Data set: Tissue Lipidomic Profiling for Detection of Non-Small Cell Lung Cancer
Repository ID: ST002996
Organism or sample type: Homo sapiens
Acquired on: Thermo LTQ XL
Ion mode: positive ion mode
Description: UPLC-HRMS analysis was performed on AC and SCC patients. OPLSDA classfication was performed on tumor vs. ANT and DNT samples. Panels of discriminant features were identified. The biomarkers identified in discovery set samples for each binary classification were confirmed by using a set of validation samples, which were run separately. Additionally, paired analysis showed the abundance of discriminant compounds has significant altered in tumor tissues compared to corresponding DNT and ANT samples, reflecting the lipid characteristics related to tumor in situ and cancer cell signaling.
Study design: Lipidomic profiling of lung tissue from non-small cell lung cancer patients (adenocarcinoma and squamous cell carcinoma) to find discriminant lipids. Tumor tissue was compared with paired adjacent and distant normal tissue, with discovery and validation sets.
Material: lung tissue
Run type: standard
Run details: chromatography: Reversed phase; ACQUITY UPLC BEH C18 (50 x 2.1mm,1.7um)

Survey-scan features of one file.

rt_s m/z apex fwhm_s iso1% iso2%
938 423.1472 2.0e5 14 - -
938 337.3296 1.9e5 87 - -
938 526.8350 1.8e5 10 - -
938 526.4316 1.6e5 29 - -
938 195.1856 1.4e5 8 - -
939 399.2360 2.5e5 151 - -
939 858.7886 2.2e5 7 - -
939 144.0655 1.6e5 28 - -
940 121.1265 4.3e5 37 - -
940 216.1594 2.4e5 52 - -
940 221.0422 1.9e5 89 - -
940 300.2018 1.5e5 28 - -
940 549.4880 1.5e5 7 - -
940 751.5644 1.4e5 14 - -
941 1004.8478 4.3e5 9 59 -
941 523.4724 2.7e5 11 - -
941 144.1747 1.9e5 121 - -
941 471.4157 1.6e5 8 - -
941 100.6384 1.6e5 5 - -
941 327.0782 1.4e5 13 - -
942 916.8325 2.9e5 7 - -
942 125.0711 2.4e5 139 - -
942 435.3639 1.7e5 36 - -
942 100.0878 1.6e5 6 - -
943 685.2035 1.9e5 26 - -
943 292.1278 1.9e5 28 - -
943 123.0805 1.6e5 33 - -
943 279.2318 1.6e5 35 - -
945 313.2736 2.1e5 8 - -
945 736.6081 2.0e5 33 - -
945 750.7693 1.7e5 5 - -
945 136.0870 1.4e5 12 - -
945 263.1102 1.4e5 11 - -
946 331.3400 2.0e5 35 - -
946 163.1692 1.6e5 31 - -
947 365.1247 3.7e5 8 - -
947 443.4045 3.6e5 14 - -
947 784.7512 3.0e5 5 - -
947 407.3114 2.2e5 28 - -
947 891.8187 1.7e5 11 - -
947 184.0638 1.4e5 11 - -
948 931.7934 4.5e5 6 78 -
948 365.1297 3.9e5 48 - -
948 865.8028 2.1e5 12 - -
948 383.3308 2.0e5 63 - -
948 409.3388 1.8e5 13 - -
948 195.1380 1.6e5 13 - -
948 172.1695 1.6e5 13 - -
949 888.8005 4.2e5 17 63 -
949 914.8019 2.9e5 12 69 -
949 658.9130 2.3e5 26 - -
949 429.3885 1.9e5 5 - -
949 648.5617 1.5e5 23 - -
949 926.8462 1.4e5 8 - -
950 121.1177 3.0e5 10 - -
950 940.8167 2.3e5 9 94 -
950 293.9897 1.8e5 89 - -
950 172.2059 1.7e5 28 - -
950 423.1473 1.6e5 14 - -
950 124.0759 1.4e5 6 - -
952 894.7590 2.4e5 12 - -
952 441.2979 2.0e5 14 - -
953 207.0722 4.7e5 72 - -
953 482.3070 1.6e5 7 - -
954 121.0399 1.8e5 9 - -
954 323.0554 1.6e5 21 - -
955 893.7567 3.9e5 8 - -
955 205.0583 2.2e5 84 - -
955 912.8349 2.1e5 5 - -
955 471.4155 1.9e5 19 - -
955 790.6727 1.8e5 15 - -
955 126.0551 1.7e5 91 - -
955 364.9165 1.7e5 7 - -
955 382.3312 1.6e5 34 - -
955 307.1022 1.4e5 12 - -
956 722.5038 2.6e5 42 - -
956 132.1020 2.1e5 10 - -
956 764.7854 1.7e5 6 - -
957 1007.8669 4.8e5 7 - -
957 918.8477 4.1e5 7 - -
957 603.5341 3.4e5 6 - -
957 246.1013 2.3e5 62 - -
957 183.1016 1.8e5 10 - -
957 476.3064 1.8e5 28 - -
957 163.1328 1.5e5 17 - -
959 577.5187 3.8e5 9 - -
959 100.3118 2.7e5 6 - -
959 313.2737 2.5e5 65 - -
959 259.0811 1.9e5 20 - -
959 158.0964 1.9e5 50 - -
959 355.3683 1.8e5 19 - -
959 945.8653 1.7e5 5 - -
960 1006.8633 4.3e5 7 - -
960 765.5771 3.1e5 91 - -
960 137.0961 2.7e5 70 - -
960 206.1897 2.1e5 5 - -
960 752.6395 1.6e5 8 - -
960 451.3030 1.4e5 8 - -
960 177.1273 1.2e5 15 - -
961 659.4078 2.7e5 8 - -
